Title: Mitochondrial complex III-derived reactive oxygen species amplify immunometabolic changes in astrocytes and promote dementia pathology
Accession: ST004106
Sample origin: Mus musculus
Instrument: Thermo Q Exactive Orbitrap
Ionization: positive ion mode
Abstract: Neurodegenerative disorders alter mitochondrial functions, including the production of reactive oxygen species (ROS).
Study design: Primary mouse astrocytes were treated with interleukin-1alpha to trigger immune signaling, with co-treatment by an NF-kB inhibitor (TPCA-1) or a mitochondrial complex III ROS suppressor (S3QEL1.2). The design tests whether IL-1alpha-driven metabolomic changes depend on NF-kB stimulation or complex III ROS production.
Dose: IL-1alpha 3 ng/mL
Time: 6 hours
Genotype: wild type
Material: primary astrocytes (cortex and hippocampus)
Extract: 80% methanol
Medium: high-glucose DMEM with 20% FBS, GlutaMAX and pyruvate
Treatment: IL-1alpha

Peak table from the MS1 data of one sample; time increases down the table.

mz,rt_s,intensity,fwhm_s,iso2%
111.044,624,4.1e4,14,-
605.060,625,4.3e5,22,81
79.228,625,4.2e5,21,-
79.006,625,3.5e5,21,-
874.071,625,2.9e5,16,-
656.067,625,2.9e5,14,-
664.056,625,2.5e5,8,-
266.020,625,2.4e5,8,-
232.042,625,2.3e5,7,-
505.047,625,1.9e5,15,-
723.050,625,1.9e5,9,-
79.672,625,1.8e5,21,-
79.227,625,1.7e5,22,-
78.784,625,1.7e5,12,-
311.547,625,1.6e5,6,-
79.005,625,1.6e5,21,-
79.449,625,1.3e5,23,-
720.054,625,1.2e5,21,-
500.052,625,1.1e5,6,-
419.551,625,1.1e5,6,-
344.041,626,2.9e5,12,-
399.021,626,1.6e5,11,-
189.030,626,1.6e5,11,-
420.550,626,1.5e5,8,-
337.050,626,1.5e5,18,-
316.029,626,1.5e5,8,-
549.063,626,1.3e5,5,-
417.554,626,9.6e4,7,-
79.671,626,7.3e4,19,-
654.072,626,5.4e4,5,-
147.051,627,4.3e5,8,-
662.059,627,4.3e5,23,-
181.037,627,3.9e5,23,-
198.004,627,3.2e5,29,-
783.079,627,2.9e5,13,-
872.075,627,2.6e5,12,-
173.080,627,2.3e5,5,-
130.029,627,1.7e5,12,-
268.017,627,1.6e5,13,-
712.566,627,1.6e5,11,-
127.021,628,3.4e5,9,-
609.054,628,3.3e5,9,-
127.019,628,2.3e5,8,-
773.073,628,2.3e5,7,-
376.050,628,2.2e5,8,-
253.031,628,1.6e5,7,-
189.017,628,1.0e5,16,-
553.557,628,8.6e4,6,-
138.055,628,7.3e4,13,-
873.073,629,3.9e5,12,-
785.077,629,3.7e5,11,-
130.061,629,3.1e5,6,-
130.040,629,3.1e5,11,-
787.073,629,3.0e5,9,-
523.033,629,2.6e5,8,-
876.068,629,2.2e5,9,-
74.023,629,2.0e5,11,-
626.079,629,1.9e5,7,-
333.085,629,1.8e5,12,-
103.058,629,9.9e4,11,-
443.056,629,6.4e4,15,-
79.894,629,5.2e4,14,-
79.450,631,3.6e5,22,-
190.118,631,2.9e5,6,-
523.048,631,2.8e5,9,-
75.031,631,2.6e5,6,-
224.994,631,2.2e5,12,-
315.114,631,2.1e5,7,-
210.072,631,1.1e5,13,-
80.049,631,9.8e4,13,-
293.145,632,4.3e5,7,-
154.980,632,4.0e5,26,-
495.061,632,3.8e5,21,-
398.032,632,3.3e5,11,-
151.047,632,3.1e5,9,-
112.039,632,2.5e5,11,-
229.066,632,2.4e5,13,-
397.044,632,2.3e5,12,-
670.031,632,2.1e5,8,-
324.528,632,1.5e5,11,-
152.031,632,1.3e5,6,-
312.116,632,1.2e5,9,-
88.063,632,1.1e5,16,-
604.062,632,9.5e4,14,-
611.049,632,8.3e4,14,-
78.783,632,7.2e4,21,-
76.076,633,4.5e5,13,-
85.052,633,2.9e5,11,-
75.031,633,2.7e5,5,-
294.987,633,2.3e5,9,-
871.075,633,2.3e5,11,-
85.028,633,1.9e5,9,-
332.094,633,1.3e5,11,-
558.049,633,1.2e5,19,-
127.086,633,6.4e4,21,-
172.073,634,2.1e5,13,-
130.063,634,2.0e5,9,-
452.044,634,1.7e5,21,-
233.113,635,2.5e5,25,-
201.015,635,1.8e5,12,-
